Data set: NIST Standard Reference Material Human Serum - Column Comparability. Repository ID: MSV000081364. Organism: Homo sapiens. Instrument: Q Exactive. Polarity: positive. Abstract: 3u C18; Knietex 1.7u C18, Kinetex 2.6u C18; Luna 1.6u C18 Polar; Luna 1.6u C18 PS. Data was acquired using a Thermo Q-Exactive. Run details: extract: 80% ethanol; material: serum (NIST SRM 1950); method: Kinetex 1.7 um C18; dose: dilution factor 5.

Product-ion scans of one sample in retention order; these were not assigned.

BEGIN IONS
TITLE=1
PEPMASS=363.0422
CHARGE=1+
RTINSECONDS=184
53.9182 43
69.0202 52
95.1079 52
208.0386 246
226.0497 76
317.0350 61
335.0482 263
353.0597 999
363.0444 541
END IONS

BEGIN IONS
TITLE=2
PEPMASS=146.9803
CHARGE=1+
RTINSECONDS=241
64.9277 176
84.9597 67
88.9527 50
97.0075 51
105.9539 84
122.0192 49
123.9644 999
124.0150 322
142.0257 68
146.9808 52
END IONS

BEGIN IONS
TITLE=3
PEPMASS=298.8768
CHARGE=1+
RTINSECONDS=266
84.9592 221
95.1163 259
212.0339 296
229.0630 232
253.8799 293
255.0761 999
END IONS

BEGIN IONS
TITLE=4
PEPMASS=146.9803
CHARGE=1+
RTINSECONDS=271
64.9276 176
84.9598 48
88.9526 32
97.0077 38
105.9538 59
122.0192 46
123.9644 999
124.0149 266
142.0257 55
146.9809 53
END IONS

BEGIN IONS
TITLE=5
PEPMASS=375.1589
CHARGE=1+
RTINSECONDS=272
148.0505 292
148.0873 82
149.0540 48
176.0819 999
177.0854 228
178.0876 15
375.1589 339
END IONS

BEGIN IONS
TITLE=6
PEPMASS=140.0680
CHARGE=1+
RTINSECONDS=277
56.9653 751
74.0967 616
97.9913 44
111.9685 66
113.9638 30
114.0889 60
116.9647 121
116.9721 98
129.9787 36
140.0682 999
END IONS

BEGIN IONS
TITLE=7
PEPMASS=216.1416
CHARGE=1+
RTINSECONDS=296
52.8995 39
133.9273 49
151.9380 176
157.0265 90
176.1452 81
193.0024 50
216.1417 999
END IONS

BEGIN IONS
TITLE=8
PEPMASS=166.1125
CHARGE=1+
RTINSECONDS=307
56.9653 15
84.9598 999
102.9703 291
120.9809 185
125.9862 31
138.0808 30
138.9914 28
142.9672 10
143.9969 79
END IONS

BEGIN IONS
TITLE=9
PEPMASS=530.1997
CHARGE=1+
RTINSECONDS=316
172.9428 260
190.9531 265
195.9591 205
213.9693 200
345.1744 72
363.1840 61
407.1169 147
425.1292 265
443.1413 999
444.1448 76
END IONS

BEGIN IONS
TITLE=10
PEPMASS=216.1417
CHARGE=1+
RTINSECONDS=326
92.0526 152
133.9269 32
151.9386 112
157.0261 50
176.1467 155
212.0847 25
216.1417 999
END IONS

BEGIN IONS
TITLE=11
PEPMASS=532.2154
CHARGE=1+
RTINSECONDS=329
154.9317 88
172.9428 759
190.9532 717
195.9589 745
213.9692 726
365.1983 84
427.1464 399
445.1574 999
446.1607 80
486.1843 78
END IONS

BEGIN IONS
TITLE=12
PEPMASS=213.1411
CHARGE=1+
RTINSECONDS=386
82.9450 61
84.9601 62
88.0758 454
88.9525 110
90.9031 69
129.0478 110
131.9299 281
145.0429 113
149.9402 999
213.1411 684
END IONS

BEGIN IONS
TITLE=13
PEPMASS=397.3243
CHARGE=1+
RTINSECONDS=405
69.0450 58
138.0009 49
379.3131 999
380.3178 120
397.3240 382
END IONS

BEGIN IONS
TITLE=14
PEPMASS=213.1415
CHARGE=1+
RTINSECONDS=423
88.0758 382
129.0477 52
131.9298 315
145.0426 168
149.9405 999
166.9875 48
190.9879 61
195.1317 70
197.1101 47
213.1420 592
END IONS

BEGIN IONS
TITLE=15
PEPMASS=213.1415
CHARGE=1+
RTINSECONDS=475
88.0757 238
90.9034 58
129.0480 96
131.9299 241
145.0429 117
148.9687 33
149.9404 999
167.9514 102
172.9566 137
213.1413 438
END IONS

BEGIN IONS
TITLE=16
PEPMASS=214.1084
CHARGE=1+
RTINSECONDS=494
88.0757 123
90.9032 135
131.9297 309
145.0426 26
149.9404 999
150.9409 28
167.9511 95
172.9565 72
173.0825 25
214.1094 127
END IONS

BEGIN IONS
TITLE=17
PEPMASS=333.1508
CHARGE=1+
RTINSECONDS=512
89.0597 58
107.1294 59
110.0168 57
202.2058 61
246.8849 116
248.2249 73
274.7697 61
286.8788 104
333.1507 999
END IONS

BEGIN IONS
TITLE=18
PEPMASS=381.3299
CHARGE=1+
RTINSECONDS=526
69.0626 31
90.9768 52
96.9947 35
107.9911 32
129.0479 84
145.0426 156
282.2719 34
381.3297 999
END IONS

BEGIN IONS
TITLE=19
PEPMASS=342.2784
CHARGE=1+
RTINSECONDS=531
80.9477 45
86.0965 119
105.0333 57
163.0749 54
184.0732 600
262.2525 261
264.2689 62
283.2624 999
284.2676 48
295.8916 118
END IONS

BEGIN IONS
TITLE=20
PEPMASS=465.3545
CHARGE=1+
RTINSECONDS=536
57.0702 28
59.0201 21
81.0706 23
171.1376 247
190.1926 24
465.3544 999
END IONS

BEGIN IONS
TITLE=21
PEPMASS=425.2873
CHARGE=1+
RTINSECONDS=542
90.0816 45
90.9766 350
208.8393 47
220.9342 199
288.9213 67
299.8699 47
425.2877 999
END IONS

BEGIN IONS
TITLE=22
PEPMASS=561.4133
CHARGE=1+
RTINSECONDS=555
81.9829 34
93.9655 37
179.0078 34
252.8891 39
281.1710 44
337.2345 194
339.2529 51
390.8810 39
462.5320 35
561.4138 999
END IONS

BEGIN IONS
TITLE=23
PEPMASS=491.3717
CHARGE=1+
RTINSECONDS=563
57.0704 37
85.0691 36
88.9821 35
90.9764 43
211.1304 167
225.7669 47
294.7368 53
363.1739 168
491.3708 999
END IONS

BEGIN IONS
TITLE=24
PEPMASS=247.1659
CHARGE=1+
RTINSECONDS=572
124.0870 999
148.0875 34
189.1140 33
END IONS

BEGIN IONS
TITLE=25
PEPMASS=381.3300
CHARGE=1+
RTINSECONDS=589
129.0477 174
145.0426 81
184.0737 45
332.8136 36
363.3187 41
381.3304 999
END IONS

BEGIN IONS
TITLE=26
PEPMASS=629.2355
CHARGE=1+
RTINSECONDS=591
73.0471 98
91.0574 415
223.0639 171
225.0435 138
285.0091 176
299.0609 158
331.1028 999
343.1031 340
355.0700 243
356.0704 127
END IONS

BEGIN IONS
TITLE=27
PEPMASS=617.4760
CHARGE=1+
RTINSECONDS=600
58.0529 21
69.9976 23
208.1218 29
254.7471 35
314.3045 29
337.2343 198
339.2508 305
459.0207 33
617.4753 999
END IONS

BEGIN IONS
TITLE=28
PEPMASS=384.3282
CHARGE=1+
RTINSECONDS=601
92.0525 111
140.8662 13
173.1843 15
184.0733 63
215.1892 13
264.2681 14
281.8641 13
286.9978 14
338.3409 19
384.3293 999
END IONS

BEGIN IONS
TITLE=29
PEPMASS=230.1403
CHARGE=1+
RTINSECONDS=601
118.9495 268
119.9572 219
120.9649 292
121.9727 671
143.9815 95
148.0868 430
165.9627 999
189.1139 99
211.1260 185
230.1417 952
END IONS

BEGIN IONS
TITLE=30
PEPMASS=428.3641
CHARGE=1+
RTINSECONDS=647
69.0701 52
164.0834 330
165.0909 999
205.1231 62
428.3648 418
END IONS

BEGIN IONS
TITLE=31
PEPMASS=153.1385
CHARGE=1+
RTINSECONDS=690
88.0043 60
89.0020 124
97.0095 51
98.0072 120
100.0136 43
101.0111 37
110.0125 36
112.0176 46
117.9596 34
153.1386 999
END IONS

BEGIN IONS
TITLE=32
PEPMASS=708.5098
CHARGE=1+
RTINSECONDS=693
327.0771 152
383.1399 318
439.2052 605
440.2020 218
495.2657 999
496.2689 351
551.3290 476
552.3334 133
607.3885 351
663.4570 290
END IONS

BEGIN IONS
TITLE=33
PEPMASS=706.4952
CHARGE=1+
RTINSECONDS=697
57.0703 106
337.0400 78
383.1405 283
439.2012 568
495.2646 999
551.3281 343
607.3913 421
608.3998 82
663.4545 306
693.6269 90
END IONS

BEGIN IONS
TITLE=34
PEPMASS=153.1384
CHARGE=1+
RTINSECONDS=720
88.0043 54
89.0020 118
97.0095 48
98.0072 127
100.0141 48
101.0105 46
107.0125 25
109.0146 28
116.9717 13
153.1386 999
END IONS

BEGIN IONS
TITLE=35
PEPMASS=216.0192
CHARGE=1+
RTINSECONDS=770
80.9479 185
148.9771 86
150.9752 66
151.9375 61
162.9926 81
164.9909 214
177.0083 90
193.0034 999
193.0219 165
216.0198 122
END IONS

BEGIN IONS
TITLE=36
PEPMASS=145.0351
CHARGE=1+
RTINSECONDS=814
56.9652 38
62.9294 83
84.9597 999
97.0076 55
102.9702 314
103.9556 48
120.9808 192
121.9661 512
122.0192 573
138.9913 27
END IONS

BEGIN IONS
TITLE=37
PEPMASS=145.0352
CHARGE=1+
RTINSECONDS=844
56.9652 41
62.9294 105
84.9598 999
97.0076 74
102.9702 341
103.9557 49
120.9808 204
121.9661 585
122.0192 794
138.9915 34
END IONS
